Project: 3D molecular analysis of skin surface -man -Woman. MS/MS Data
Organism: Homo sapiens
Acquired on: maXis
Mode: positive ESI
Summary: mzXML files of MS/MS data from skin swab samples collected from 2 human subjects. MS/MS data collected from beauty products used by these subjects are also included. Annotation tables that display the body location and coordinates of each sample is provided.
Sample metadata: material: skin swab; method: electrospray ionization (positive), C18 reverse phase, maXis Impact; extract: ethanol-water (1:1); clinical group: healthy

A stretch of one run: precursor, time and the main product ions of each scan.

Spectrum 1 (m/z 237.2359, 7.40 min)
BEGIN PEAKS
101.9633 (I=75)
107.0881 (I=77)
121.1047 (I=68)
177.1680 (I=85)
178.0671 (I=77)
179.1896 (I=82)
199.0656 (I=80)
213.0819 (I=80)
217.0246 (I=93)
219.2047 (I=100)
END PEAKS

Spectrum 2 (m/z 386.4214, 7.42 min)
BEGIN PEAKS
109.1032 (I=32)
114.1299 (I=14)
125.1322 (I=15)
132.0300 (I=18)
190.9621 (I=14)
312.2388 (I=16)
350.3878 (I=23)
368.3855 (I=100)
369.3822 (I=65)
384.2914 (I=23)
END PEAKS

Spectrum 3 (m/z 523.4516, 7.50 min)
BEGIN PEAKS
133.0886 (I=95)
177.1126 (I=100)
281.1798 (I=33)
285.2984 (I=41)
327.1989 (I=57)
330.3141 (I=32)
383.8230 (I=39)
429.3089 (I=32)
520.4160 (I=35)
521.3436 (I=80)
END PEAKS

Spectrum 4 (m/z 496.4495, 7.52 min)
BEGIN PEAKS
133.0839 (I=23)
283.1751 (I=24)
293.9279 (I=31)
391.2750 (I=24)
436.3853 (I=46)
477.3942 (I=25)
479.1394 (I=24)
479.3941 (I=100)
480.4002 (I=57)
494.5612 (I=31)
END PEAKS

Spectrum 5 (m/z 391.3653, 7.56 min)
BEGIN PEAKS
117.0893 (I=21)
133.0882 (I=36)
177.1092 (I=50)
195.1225 (I=100)
196.1303 (I=44)
197.2336 (I=34)
259.1564 (I=25)
325.2709 (I=21)
376.2387 (I=22)
380.2794 (I=21)
END PEAKS

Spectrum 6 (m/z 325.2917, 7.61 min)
BEGIN PEAKS
167.1838 (I=40)
177.1603 (I=40)
223.2697 (I=43)
226.8793 (I=47)
253.2225 (I=53)
263.2381 (I=53)
300.1908 (I=100)
307.1966 (I=45)
316.7143 (I=46)
323.1785 (I=54)
END PEAKS

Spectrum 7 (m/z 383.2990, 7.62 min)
BEGIN PEAKS
109.0972 (I=12)
134.8717 (I=11)
164.0567 (I=10)
166.1792 (I=12)
325.2092 (I=23)
356.9416 (I=10)
362.3725 (I=12)
368.3848 (I=11)
381.1867 (I=18)
381.2970 (I=100)
END PEAKS

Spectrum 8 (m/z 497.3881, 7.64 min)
BEGIN PEAKS
265.1497 (I=36)
301.2123 (I=33)
381.2786 (I=85)
423.2845 (I=53)
458.9509 (I=35)
473.4496 (I=36)
479.3395 (I=36)
493.3082 (I=36)
494.5718 (I=51)
495.3443 (I=100)
END PEAKS

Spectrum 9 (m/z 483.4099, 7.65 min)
BEGIN PEAKS
91.0511 (I=31)
111.0787 (I=27)
135.0104 (I=30)
264.2108 (I=28)
265.1951 (I=28)
361.2406 (I=29)
405.3420 (I=26)
427.2419 (I=28)
481.3268 (I=29)
481.3683 (I=100)
END PEAKS

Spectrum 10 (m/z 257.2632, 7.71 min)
BEGIN PEAKS
95.0842 (I=79)
117.0901 (I=81)
123.1234 (I=68)
131.1055 (I=70)
139.0119 (I=81)
159.1135 (I=75)
189.1705 (I=65)
195.1734 (I=100)
200.1676 (I=88)
240.2473 (I=65)
END PEAKS

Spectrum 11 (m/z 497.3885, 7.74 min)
BEGIN PEAKS
121.0192 (I=64)
126.8655 (I=65)
249.1921 (I=78)
381.2807 (I=100)
381.6772 (I=73)
382.2894 (I=85)
404.1879 (I=62)
438.3359 (I=66)
439.3211 (I=82)
494.5542 (I=83)
END PEAKS

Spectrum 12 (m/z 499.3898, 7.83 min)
BEGIN PEAKS
226.0194 (I=22)
258.1831 (I=24)
381.2742 (I=52)
424.2354 (I=23)
431.9516 (I=23)
439.3200 (I=28)
466.8123 (I=27)
496.3476 (I=21)
497.1203 (I=23)
497.3586 (I=100)
END PEAKS

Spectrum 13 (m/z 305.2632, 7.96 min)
BEGIN PEAKS
106.0649 (I=85)
228.1186 (I=100)
236.1227 (I=75)
252.0518 (I=71)
266.1127 (I=79)
287.1028 (I=77)
303.1318 (I=75)
303.1734 (I=67)
303.2046 (I=69)
303.2427 (I=69)
END PEAKS

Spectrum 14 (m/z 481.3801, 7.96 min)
BEGIN PEAKS
135.9530 (I=31)
137.0923 (I=30)
214.1551 (I=32)
271.7651 (I=36)
355.6751 (I=33)
383.3084 (I=30)
439.1298 (I=58)
441.1335 (I=52)
443.1452 (I=31)
479.3307 (I=100)
END PEAKS

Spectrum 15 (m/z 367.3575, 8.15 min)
BEGIN PEAKS
143.0842 (I=75)
201.1729 (I=100)
227.1788 (I=71)
243.2923 (I=84)
255.2149 (I=72)
298.2661 (I=69)
348.2196 (I=78)
348.7881 (I=75)
355.8629 (I=88)
365.2378 (I=71)
END PEAKS

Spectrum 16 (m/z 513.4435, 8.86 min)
BEGIN PEAKS
230.7444 (I=9)
339.8228 (I=10)
437.8372 (I=11)
471.3950 (I=15)
494.6927 (I=10)
505.0820 (I=11)
509.8556 (I=20)
510.3587 (I=100)
510.8580 (I=30)
511.2779 (I=13)
END PEAKS

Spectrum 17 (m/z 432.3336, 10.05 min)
BEGIN PEAKS
222.8625 (I=47)
242.9296 (I=41)
291.9659 (I=43)
312.3062 (I=41)
327.0754 (I=42)
350.8841 (I=56)
400.1900 (I=54)
429.2475 (I=46)
430.3428 (I=47)
430.3933 (I=100)
END PEAKS

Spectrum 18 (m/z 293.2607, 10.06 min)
BEGIN PEAKS
102.0899 (I=13)
114.8945 (I=13)
118.1251 (I=14)
143.1270 (I=12)
151.1502 (I=14)
160.1345 (I=100)
161.1343 (I=23)
214.0473 (I=17)
281.0752 (I=17)
291.1634 (I=13)
END PEAKS

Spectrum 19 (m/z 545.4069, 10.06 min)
BEGIN PEAKS
165.9891 (I=100)
181.9626 (I=96)
185.1359 (I=80)
302.2903 (I=84)
394.8012 (I=85)
400.8783 (I=98)
521.1150 (I=84)
531.0839 (I=82)
542.1292 (I=85)
543.1216 (I=96)
END PEAKS

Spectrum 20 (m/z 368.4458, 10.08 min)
BEGIN PEAKS
105.0672 (I=34)
136.1263 (I=35)
161.1291 (I=100)
166.0020 (I=54)
215.1874 (I=42)
233.2206 (I=33)
257.2271 (I=53)
259.2429 (I=34)
303.0280 (I=35)
332.7356 (I=40)
END PEAKS
